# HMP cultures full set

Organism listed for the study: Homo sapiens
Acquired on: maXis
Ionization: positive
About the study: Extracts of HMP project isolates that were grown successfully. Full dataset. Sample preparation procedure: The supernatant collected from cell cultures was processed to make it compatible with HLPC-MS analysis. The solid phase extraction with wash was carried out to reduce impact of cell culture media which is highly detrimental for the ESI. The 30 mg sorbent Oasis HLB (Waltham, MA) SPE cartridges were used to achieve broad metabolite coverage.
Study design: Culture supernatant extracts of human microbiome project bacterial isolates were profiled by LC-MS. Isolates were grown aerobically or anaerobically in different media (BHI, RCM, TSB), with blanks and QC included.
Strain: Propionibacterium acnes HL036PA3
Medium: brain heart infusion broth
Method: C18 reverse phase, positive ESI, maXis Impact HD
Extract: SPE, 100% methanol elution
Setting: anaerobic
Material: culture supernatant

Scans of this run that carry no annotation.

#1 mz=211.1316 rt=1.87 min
strong (>30%): 120.0791 121.0828 166.0848 175.1199 185.1057
medium (5-30%): 91.0554 112.0857 115.0871 130.0989 143.0801 143.9950 167.0875 186.9332 197.1264

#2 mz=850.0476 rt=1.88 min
strong (>30%): 245.9377 808.0052
medium (5-30%): 175.9929 215.9052 227.9233 243.9438 246.9211 299.9295 561.1337 675.9827 693.9939 808.9584 809.0143 810.0156

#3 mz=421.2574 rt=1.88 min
strong (>30%): 421.2572
medium (5-30%): 110.0683 125.1193 127.0852 146.0939 156.0943 166.0921 175.1180 217.0822 235.1482 274.1880 312.9084 415.1818 419.2072

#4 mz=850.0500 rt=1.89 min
strong (>30%): 808.0010
medium (5-30%): 185.9569 245.9318 299.9272 338.9412 563.9542 675.9787 809.0116 850.0452
weak (<5%): 246.9219 247.9336 248.9091 366.9943 655.9814

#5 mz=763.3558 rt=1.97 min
strong (>30%): 319.1176 347.1128 537.2239 555.2327
medium (5-30%): 273.0773 301.1108 303.0683 320.1263 321.0789 329.1045 331.0627 348.1148 539.1794 556.2413

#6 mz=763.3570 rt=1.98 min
strong (>30%): 319.1158 329.1012 331.0646 347.1137 555.2332
medium (5-30%): 273.0749 285.0576 301.1079 303.0673 348.1111 537.2202 539.1775 539.2368 556.2363

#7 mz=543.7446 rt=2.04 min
strong (>30%): 85.0282 177.0999 360.6696 373.1678 451.4923
medium (5-30%): 115.0512 120.0794 130.0474 198.1149 205.0997 266.1257 292.1635 299.1734 374.1780

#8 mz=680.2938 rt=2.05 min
strong (>30%): 171.0748 177.1027 416.2041 416.7045 497.2266 578.2496 578.7497
medium (5-30%): 143.0773 145.0955 242.1166 331.1655 497.7186 599.2661 680.3029

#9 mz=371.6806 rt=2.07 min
strong (>30%): 136.0749
medium (5-30%): 76.0397 112.0858 137.0782 140.0822 157.1062 174.0562 239.0983 272.1456 275.1491 292.1763 293.1743 311.1617 320.1750

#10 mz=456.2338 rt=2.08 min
strong (>30%): 86.0981 227.1391 245.1126 371.1810 371.6848
medium (5-30%): 84.0801 143.1177 171.0755 171.1111 175.1174 228.1470 247.1176 276.1587 286.1420

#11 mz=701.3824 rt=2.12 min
strong (>30%): 249.1207
medium (5-30%): 227.1367 250.1269 475.2468 476.2570 699.3412
weak (<5%): 267.1299 474.2770 625.2612

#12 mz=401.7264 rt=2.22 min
strong (>30%): 84.0802 244.1287
medium (5-30%): 129.1017 130.0488 136.0750 147.0760 183.1473 227.1010 233.1285 245.1313 261.1240 281.1979 299.2083 396.2588

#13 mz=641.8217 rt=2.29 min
strong (>30%): 269.1072 314.1700 641.8214
medium (5-30%): 110.0710 217.1183 235.1181 241.1117 266.1235 315.1758 363.1767 397.1671 485.2390 485.7391 533.7653

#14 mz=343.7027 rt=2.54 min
strong (>30%): 214.1297 229.1545
medium (5-30%): 112.0865 120.0799 127.0863 142.0974 155.0803 156.0944 157.1081 169.1080 186.1347 197.1022 230.1579 311.1826

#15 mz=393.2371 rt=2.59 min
strong (>30%): 229.1546
medium (5-30%): 120.0804 185.1020 230.1575 239.1499 256.1741 265.1657 279.1633 313.1986 313.6937 314.1964 327.6906
weak (<5%): 169.1077 183.1497

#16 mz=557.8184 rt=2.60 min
strong (>30%): 136.0750 235.1441 263.1390 360.1920 426.7523
medium (5-30%): 155.0811 183.1491 217.1327 244.1662 245.1289 264.1420 361.1948 427.2554 508.2856

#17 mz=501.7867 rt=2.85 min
strong (>30%): 86.0962 136.0754 185.1644 213.1593 229.1544 383.2290
medium (5-30%): 120.0798 155.0808 217.1332 245.1269 286.1767 376.2224 384.2333 399.2048

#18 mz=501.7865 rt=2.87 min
strong (>30%): 86.0958 136.0751 185.1643 213.1572 229.1540 383.2279
medium (5-30%): 120.0794 127.0862 155.0821 217.1363 230.1557 245.1294 286.1741 399.2056

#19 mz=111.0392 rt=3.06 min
strong (>30%): 87.0038 88.0244 96.0095 97.0275
medium (5-30%): 82.0579 99.0125 107.9464 108.0162

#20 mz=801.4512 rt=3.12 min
strong (>30%): 263.1380 360.1946
medium (5-30%): 171.1501 181.0950 183.1493 193.0950 195.1115 212.1474 264.1458 361.1959 459.2546 516.8214 541.3009 638.3526

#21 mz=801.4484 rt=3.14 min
strong (>30%): 263.1375 360.1945
medium (5-30%): 183.1497 189.1462 228.1852 230.1093 282.0895 283.1728 312.0885 353.2317 513.6573 542.2524 556.8305 726.4961

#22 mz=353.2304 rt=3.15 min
strong (>30%): 353.2331
medium (5-30%): 77.0075 196.1322 293.0655 304.1067 342.1516 347.0981 351.2231
weak (<5%): 175.1515 207.0643 217.2026 229.0567 262.0998 333.1394

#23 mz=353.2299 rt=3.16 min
strong (>30%): 353.2318
medium (5-30%): 83.0807 149.1012 165.0938 196.1355 204.1299 233.0840 237.0990 238.1236 256.1237 265.1083 315.2253 333.1336 335.1758

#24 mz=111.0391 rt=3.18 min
strong (>30%): 87.0036 88.0230 96.0090 97.0281
medium (5-30%): 77.9959 79.0168 90.9460 97.0110 105.0151 106.0336
weak (<5%): 89.0419 91.9455

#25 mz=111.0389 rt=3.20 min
strong (>30%): 87.0039 88.0217 96.0107 97.0271
medium (5-30%): 88.0024 88.1001 88.8906 99.0129 105.0142

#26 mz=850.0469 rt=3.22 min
strong (>30%): 807.9979
medium (5-30%): 234.9620 319.9328 431.9476 543.9620 563.9741 676.0110 695.9933 809.0091 810.0021 850.0369
weak (<5%): 622.2910 678.9722 753.6917

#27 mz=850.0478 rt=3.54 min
strong (>30%): 807.9967
medium (5-30%): 86.0949 175.9898 223.0901 243.9411 317.9467 319.9282 451.9455 543.9657 563.9564 675.9789 676.9796 809.0024 850.0480

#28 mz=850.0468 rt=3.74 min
strong (>30%): 807.9975
medium (5-30%): 212.9166 228.9119 241.9564 245.9388 246.9197 552.8380 675.9792 694.0107 808.9920
weak (<5%): 155.0780 327.9288 645.1403 807.9263

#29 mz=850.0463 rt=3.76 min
strong (>30%): 807.9993 809.0008
medium (5-30%): 185.9548 245.9399 246.9179 320.9213 675.9924 808.9360 850.0493
weak (<5%): 230.9268 243.9415 523.9611 664.9539 845.8644

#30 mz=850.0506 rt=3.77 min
strong (>30%): 808.0006
medium (5-30%): 246.9231 675.9874 809.0035 850.0574
weak (<5%): 245.9503 247.9308 655.9779

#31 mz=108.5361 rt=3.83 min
strong (>30%): 87.0045 95.0108 96.0104
medium (5-30%): 94.0095 94.0631 98.0146 104.0128 105.0141
weak (<5%): 81.9412

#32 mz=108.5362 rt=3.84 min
strong (>30%): 87.0039 96.0087
medium (5-30%): 78.0002 82.0622 86.0041 94.0108 95.0099 96.1086 105.0145
weak (<5%): 90.9012

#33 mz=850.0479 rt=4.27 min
strong (>30%): 808.0014
medium (5-30%): 236.9640 245.9416 248.9194 317.9398 543.9455 583.9698 675.9796 694.0026 807.9146 809.0079 850.0377
weak (<5%): 503.7771 655.9421

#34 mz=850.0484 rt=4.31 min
strong (>30%): 807.9996
medium (5-30%): 243.9409 244.9194 245.9353 411.9413 563.9821 675.9835 689.9683 809.0098 850.0388
weak (<5%): 299.9247 409.8607 543.9716 592.0246

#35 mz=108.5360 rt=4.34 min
strong (>30%): 87.0041 96.0083
medium (5-30%): 86.0046 89.9563 90.9487 95.0168 98.0184 98.0258 105.0156

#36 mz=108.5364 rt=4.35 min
strong (>30%): 87.0034 96.0082
medium (5-30%): 82.9934 86.0059 90.9012 94.0789 95.0173 99.9340

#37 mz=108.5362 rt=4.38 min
strong (>30%): 86.0065 87.0031 96.0095
medium (5-30%): 90.9007 95.0082 95.9064 99.0000 105.0202

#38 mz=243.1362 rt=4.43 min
strong (>30%): 243.1368
medium (5-30%): 98.0630 102.0905 139.0077 191.0029 200.0957 200.9326 201.9197 201.9905 210.1499 218.0060 219.1342 221.0478 234.0399

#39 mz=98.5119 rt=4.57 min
strong (>30%): 96.0088
medium (5-30%): 86.0066 87.0055 88.0257 90.9467
weak (<5%): 79.0179

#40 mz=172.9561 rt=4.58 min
strong (>30%): 149.9405
medium (5-30%): 90.9018 103.9922 122.0182 131.9245 132.0401 146.0278 148.9573 149.0208 150.0128 150.9329 151.9393 167.9509 168.0221

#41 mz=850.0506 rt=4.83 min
strong (>30%): 807.9958
medium (5-30%): 182.9792 246.9199 272.9296 299.9277 361.7683 563.9634 656.0050 675.9822 808.9539 809.0007 817.9117 850.0472
weak (<5%): 329.9706

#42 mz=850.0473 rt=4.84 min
strong (>30%): 808.0014
medium (5-30%): 175.9859 243.9351 244.9205 245.9428 319.9302 675.9844 809.0023 850.0512
weak (<5%): 410.4821 436.8997 451.9478 635.9684 814.4294

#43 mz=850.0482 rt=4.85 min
strong (>30%): 808.0007
medium (5-30%): 174.9946 243.9360 245.9375 247.9254 248.9155 319.9420 328.9688 563.9636 619.7728 655.9684 807.8218 809.0062 850.0444

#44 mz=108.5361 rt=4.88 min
strong (>30%): 87.0040 96.0089 105.0160
medium (5-30%): 78.0001 87.0802 90.9038 95.0117 96.1281 104.9989 105.1198

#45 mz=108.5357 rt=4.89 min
strong (>30%): 86.0046 87.0044 95.0083 96.0084 105.0136
medium (5-30%): 90.9012 98.0126 99.0130 99.9547 104.0171

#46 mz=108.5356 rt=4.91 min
strong (>30%): 87.0046 96.0087
medium (5-30%): 86.0072 95.0118 95.9135 96.1306 104.0177 105.0191

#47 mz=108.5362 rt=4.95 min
strong (>30%): 87.0042 96.0099
medium (5-30%): 86.0062 90.8999 95.0136 97.0286 98.0008 99.9492 104.0138 105.0129

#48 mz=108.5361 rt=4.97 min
strong (>30%): 87.0033 96.0093
medium (5-30%): 82.0694 86.0102 90.9010 97.9519 105.0111 107.0159
weak (<5%): 95.9510

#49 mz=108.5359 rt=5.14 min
strong (>30%): 87.0038 96.0109
medium (5-30%): 86.0062 90.9478 93.0066 95.0225 95.9557 98.0183 105.0133

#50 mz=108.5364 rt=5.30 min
strong (>30%): 96.0084
medium (5-30%): 82.9942 86.0060 87.0041 95.0137 98.0153 105.0156 106.0123
weak (<5%): 88.0061

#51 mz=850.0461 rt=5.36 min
strong (>30%): 808.0047
medium (5-30%): 80.9508 232.9352 245.9426 266.9032 290.2936 299.9195 449.9525 543.9536 563.9681 675.9590 808.9929 810.0076 850.0543

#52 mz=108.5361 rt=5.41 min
strong (>30%): 87.0051 96.0096
medium (5-30%): 77.9972 88.0232 95.0113 99.9476 105.0123

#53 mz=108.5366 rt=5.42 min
strong (>30%): 87.0037 96.0084
medium (5-30%): 86.0056 90.9020 95.9794 105.0127

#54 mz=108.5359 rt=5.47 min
strong (>30%): 87.0037 96.0090
medium (5-30%): 95.0112 95.1322 97.0272 98.0146 104.0175 105.0157 107.0135
weak (<5%): 95.1130

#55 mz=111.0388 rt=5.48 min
strong (>30%): 87.0041 88.0231 96.0093 97.0275
medium (5-30%): 79.0178 87.1141 88.0059 98.0098 99.0124 100.0310 105.0122 106.0160 107.0124 109.0374

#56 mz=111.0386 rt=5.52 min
strong (>30%): 87.0057 88.0230 96.0091 97.0282 105.0148 106.0166
medium (5-30%): 88.0015 90.9459 94.0150 97.0098 98.0156 100.0336 107.0147 109.0152

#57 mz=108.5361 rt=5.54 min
strong (>30%): 87.0039 95.0101 96.0092 105.0132
medium (5-30%): 78.0005 86.0073 104.0364

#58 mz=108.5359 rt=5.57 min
strong (>30%): 86.0041 87.0061 96.0092
medium (5-30%): 81.0316 82.9957 95.0109 98.0093 103.0165 105.0154

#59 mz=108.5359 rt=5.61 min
strong (>30%): 96.0101
medium (5-30%): 87.0026 95.0104 97.0241 98.0147 105.0148
weak (<5%): 104.9349

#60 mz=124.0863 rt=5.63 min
strong (>30%): 124.0846
medium (5-30%): 79.0157 88.0243 90.0180 97.0635 100.0349 106.0285 109.0341

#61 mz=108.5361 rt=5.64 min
strong (>30%): 96.0096
medium (5-30%): 86.9680 87.0049 95.0123 98.0161 105.0107 107.0167

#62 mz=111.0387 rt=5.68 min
strong (>30%): 87.0041 88.0220 96.0094 97.0273 99.0128 105.0139 106.0147
medium (5-30%): 86.0179 89.0112 94.0266 96.1234 97.0034 100.9448 108.0204

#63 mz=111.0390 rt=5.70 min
strong (>30%): 87.0036 96.0097 97.0286 106.0140
medium (5-30%): 82.0259 84.9999 87.1200 88.0229 97.0091 98.0104 99.0133 100.0111 105.0137 108.0141

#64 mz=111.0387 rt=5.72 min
strong (>30%): 87.0054 88.0219 96.0087 97.0279
medium (5-30%): 96.1046 97.0081 99.0104 100.0138 105.0161
weak (<5%): 79.0178 109.0167

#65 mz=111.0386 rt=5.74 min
strong (>30%): 87.0050 96.0094 97.0284
medium (5-30%): 87.0600 88.0253 88.9597 99.0155 99.9474 100.0325 105.0173 106.0148

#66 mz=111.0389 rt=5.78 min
strong (>30%): 87.0040 96.0088 97.0083 97.0295
medium (5-30%): 78.0012 87.0601 88.0232 90.9458 105.0127 107.0107 108.9896

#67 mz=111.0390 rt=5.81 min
strong (>30%): 87.0039 96.0092 97.0278
medium (5-30%): 88.0233 88.9505 90.9474 96.0883 97.0128 99.0116 100.0327 105.0141 106.0131 107.0150 109.0202

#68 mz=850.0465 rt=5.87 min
strong (>30%): 808.0002
medium (5-30%): 243.9409 246.9192 675.9752 809.0002 850.0557
weak (<5%): 297.9279 319.9327 655.9650 677.9459

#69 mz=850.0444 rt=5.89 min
strong (>30%): 808.0049
medium (5-30%): 183.9556 232.9152 245.9369 355.9592 655.9662 675.9823 809.0043 850.0510
weak (<5%): 243.9403 248.9185 543.9613 563.9735 810.0129

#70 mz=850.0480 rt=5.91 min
strong (>30%): 808.0052
medium (5-30%): 245.9332 246.9189 563.9728 655.9692 675.9965 809.0017 850.0472
weak (<5%): 243.9351 256.9628 317.9421 655.1440 758.7477 809.0612

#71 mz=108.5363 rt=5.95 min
strong (>30%): 96.0097
medium (5-30%): 77.9996 86.0061 87.0008

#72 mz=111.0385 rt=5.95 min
strong (>30%): 87.0041 96.0107 97.0090 97.0266 106.0134
medium (5-30%): 78.0012 87.0782 88.0013 88.0229 99.0111 100.0103 105.0176

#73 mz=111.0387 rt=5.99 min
strong (>30%): 87.0037 88.0225 96.0088 97.0298 106.0157
medium (5-30%): 79.0209 86.9832 88.9552 96.0696 98.0668 99.9490 100.0106 106.0312 107.9461

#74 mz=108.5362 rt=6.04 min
strong (>30%): 87.0045 96.0089 105.0140
medium (5-30%): 98.0135 98.1018 103.0173

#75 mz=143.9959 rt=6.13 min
strong (>30%): 88.0232 97.0280 111.0394
medium (5-30%): 79.0165 85.0419 100.0310 102.0727 102.9704 120.0451 121.9651 122.0444
weak (<5%): 98.0247 109.0306 132.0446

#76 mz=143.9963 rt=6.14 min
strong (>30%): 79.0163 84.9604 88.0229 88.1154 97.0283
medium (5-30%): 90.0210 101.0683 102.0170 109.1460 121.9652 122.0190 131.9639

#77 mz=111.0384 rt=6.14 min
strong (>30%): 87.0038 88.0246 96.0082
medium (5-30%): 78.0003 78.0305 88.0048 98.0196 99.0171 100.0120 108.9557 109.0171

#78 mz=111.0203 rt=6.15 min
strong (>30%): 87.0042 96.0101 97.0283
medium (5-30%): 92.8964 98.0073 100.0118 100.0290 105.0126 106.0121 109.1227
weak (<5%): 99.9508

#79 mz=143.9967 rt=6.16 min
strong (>30%): 88.0238 97.0266
medium (5-30%): 79.0174 84.9611 91.0276 100.0318 111.0365

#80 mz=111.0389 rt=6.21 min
strong (>30%): 96.0099 97.0280
medium (5-30%): 87.0038 88.0037 88.0241 97.0095 98.0065 99.0139 100.0357 105.0143 106.0109 107.0111

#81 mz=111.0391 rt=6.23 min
strong (>30%): 87.0026 96.0091
medium (5-30%): 83.0682 97.0282

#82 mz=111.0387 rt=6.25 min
strong (>30%): 87.0052 96.0108 97.0102 97.0240 99.0141 105.0163 107.0095
medium (5-30%): 88.0248 100.0097 111.0395

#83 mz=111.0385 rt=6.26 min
strong (>30%): 87.0043 88.0235 96.0085 97.0097 105.0141
medium (5-30%): 91.0172 97.0296 99.9509 100.0114 106.0141 106.0320 109.0174

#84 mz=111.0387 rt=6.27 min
strong (>30%): 87.0031 96.0088
medium (5-30%): 77.9956 88.0248 97.0093 97.0262 99.0133 100.0065 105.0126

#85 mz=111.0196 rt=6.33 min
strong (>30%): 96.0092
medium (5-30%): 79.0184 87.0035 87.1243 88.0034 97.0080 98.0068 105.0133 106.0143 109.0150
weak (<5%): 88.0257 97.0276 99.0149 99.9481

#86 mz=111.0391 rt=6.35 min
strong (>30%): 87.0053 96.0097
medium (5-30%): 98.0110 105.0157 106.0142 106.0346 107.0157

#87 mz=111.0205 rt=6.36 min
strong (>30%): 87.0052 88.0222 96.0095 97.0277
medium (5-30%): 79.0166 88.0053 88.1193 97.0104 99.0142 105.0123 106.0159

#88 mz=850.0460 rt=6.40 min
strong (>30%): 807.9984
medium (5-30%): 246.8735 266.9268 484.0064 523.9545 543.9650 676.0255 694.0046 809.0043 809.9892 850.0375
weak (<5%): 89.0580 330.9610 411.9398

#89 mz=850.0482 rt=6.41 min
strong (>30%): 807.9990
medium (5-30%): 212.9161 243.9425 245.9380 247.9295 248.9127 299.9318 339.9681 563.9678 568.2959 675.9723 808.0897 808.9990 850.0529

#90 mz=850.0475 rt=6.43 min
strong (>30%): 807.9998
medium (5-30%): 74.9355 182.9687 210.9184 245.9373 246.9226 299.9318 543.9678 655.9684 675.9420 675.9751 809.0005
weak (<5%): 267.9419 847.9009

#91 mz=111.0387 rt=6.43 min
strong (>30%): 87.0044 88.0235 96.0093 97.0265
medium (5-30%): 80.0144 87.0685 97.0095 98.0096 105.0141 106.0142 106.0301 107.0119 108.0169 109.0205
